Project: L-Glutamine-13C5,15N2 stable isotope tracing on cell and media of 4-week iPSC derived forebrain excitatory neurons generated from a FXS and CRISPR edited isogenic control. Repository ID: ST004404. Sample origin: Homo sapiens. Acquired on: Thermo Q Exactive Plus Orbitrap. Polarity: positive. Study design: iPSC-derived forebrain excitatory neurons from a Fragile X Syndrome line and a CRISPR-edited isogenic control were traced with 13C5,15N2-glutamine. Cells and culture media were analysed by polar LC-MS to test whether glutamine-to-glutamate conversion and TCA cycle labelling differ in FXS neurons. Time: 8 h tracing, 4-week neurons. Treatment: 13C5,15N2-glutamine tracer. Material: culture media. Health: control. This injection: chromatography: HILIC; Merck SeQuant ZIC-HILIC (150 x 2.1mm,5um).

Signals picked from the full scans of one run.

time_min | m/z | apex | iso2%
14.34 | 142.098 | 9.1e4 | -
14.34 | 111.075 | 5.3e4 | -
14.34 | 205.108 | 5.3e4 | -
14.34 | 136.112 | 5.2e4 | -
14.34 | 198.001 | 4.3e4 | -
14.37 | 113.091 | 5.9e4 | -
14.37 | 279.101 | 5.6e4 | -
14.37 | 125.091 | 5.3e4 | -
14.37 | 204.124 | 4.5e4 | -
14.39 | 139.018 | 6.7e5 | -
14.39 | 125.038 | 2.3e5 | -
14.39 | 177.077 | 4.4e4 | -
14.39 | 162.929 | 4.2e4 | -
14.39 | 199.170 | 4.0e4 | -
14.39 | 218.103 | 3.9e4 | -
14.39 | 340.884 | 3.7e4 | -
14.42 | 87.056 | 2.0e5 | -
14.42 | 175.098 | 1.4e5 | -
14.42 | 107.071 | 5.3e4 | -
14.42 | 117.091 | 4.6e4 | -
14.42 | 187.098 | 4.5e4 | -
14.42 | 187.144 | 4.3e4 | -
14.42 | 119.090 | 4.3e4 | -
14.44 | 74.100 | 1.0e5 | -
14.44 | 181.108 | 8.3e4 | -
14.44 | 184.133 | 7.5e4 | -
14.44 | 159.100 | 4.9e4 | -
14.44 | 375.937 | 4.9e4 | -
14.44 | 141.091 | 4.8e4 | -
14.44 | 170.081 | 4.3e4 | -
14.44 | 133.105 | 4.1e4 | -
14.44 | 96.064 | 4.1e4 | -
14.44 | 222.149 | 3.6e4 | -
14.46 | 272.186 | 6.3e4 | -
14.46 | 84.064 | 6.0e4 | -
14.46 | 112.040 | 5.7e4 | -
14.46 | 139.062 | 5.7e4 | -
14.46 | 133.086 | 5.1e4 | -
14.46 | 326.280 | 5.0e4 | -
14.46 | 126.075 | 4.9e4 | -
14.46 | 207.124 | 4.7e4 | -
14.46 | 195.113 | 4.4e4 | -
14.46 | 183.102 | 4.3e4 | -
14.46 | 183.088 | 4.2e4 | -
14.49 | 116.082 | 5.2e4 | -
14.49 | 200.237 | 4.9e4 | -
14.49 | 178.108 | 4.9e4 | -
14.49 | 182.081 | 4.3e4 | -
14.51 | 163.087 | 5.0e4 | -
14.54 | 191.093 | 7.4e4 | -
14.54 | 154.990 | 4.6e4 | -
14.54 | 358.234 | 4.4e4 | -
14.54 | 113.046 | 4.0e4 | -
14.54 | 128.090 | 3.8e4 | -
14.56 | 216.123 | 5.7e4 | -
14.56 | 135.081 | 5.7e4 | -
14.56 | 151.035 | 5.2e4 | -
14.56 | 200.201 | 5.0e4 | -
14.56 | 383.217 | 4.6e4 | -
14.56 | 196.126 | 4.6e4 | -
14.56 | 150.078 | 4.0e4 | -
14.58 | 105.070 | 5.0e4 | -
14.58 | 193.122 | 4.9e4 | -
14.58 | 297.242 | 4.5e4 | -
14.58 | 211.108 | 4.1e4 | -
14.61 | 94.046 | 5.4e4 | -
14.61 | 145.934 | 5.2e4 | -
14.61 | 198.149 | 5.1e4 | -
14.61 | 75.064 | 4.9e4 | -
14.61 | 192.138 | 4.3e4 | -
14.61 | 203.956 | 4.0e4 | -
14.61 | 99.075 | 3.8e4 | -
14.63 | 239.932 | 5.8e4 | -
14.66 | 183.113 | 6.6e4 | -
14.66 | 215.158 | 5.0e4 | -
14.66 | 389.345 | 4.4e4 | -
14.66 | 200.165 | 3.8e4 | -
14.66 | 117.091 | 3.7e4 | -
14.68 | 153.091 | 5.7e4 | -
14.68 | 195.975 | 5.2e4 | -
14.68 | 173.117 | 4.4e4 | -
14.70 | 156.991 | 7.7e4 | -
14.70 | 143.118 | 5.5e4 | -
14.70 | 180.138 | 5.5e4 | -
14.70 | 176.082 | 4.1e4 | -
14.73 | 212.085 | 6.0e4 | -
14.73 | 195.113 | 4.3e4 | -
14.78 | 88.073 | 6.3e4 | -
14.78 | 171.077 | 4.9e4 | -
14.78 | 73.078 | 4.2e4 | -
14.78 | 170.154 | 3.6e4 | -
14.83 | 206.190 | 5.1e4 | -
14.83 | 137.107 | 5.0e4 | -
14.85 | 452.881 | 4.1e4 | -
14.85 | 119.061 | 4.0e4 | -
14.85 | 148.116 | 3.6e4 | -
14.87 | 400.244 | 6.3e4 | -
14.87 | 186.124 | 5.5e4 | -
14.87 | 127.123 | 5.4e4 | -
14.87 | 194.154 | 4.8e4 | -
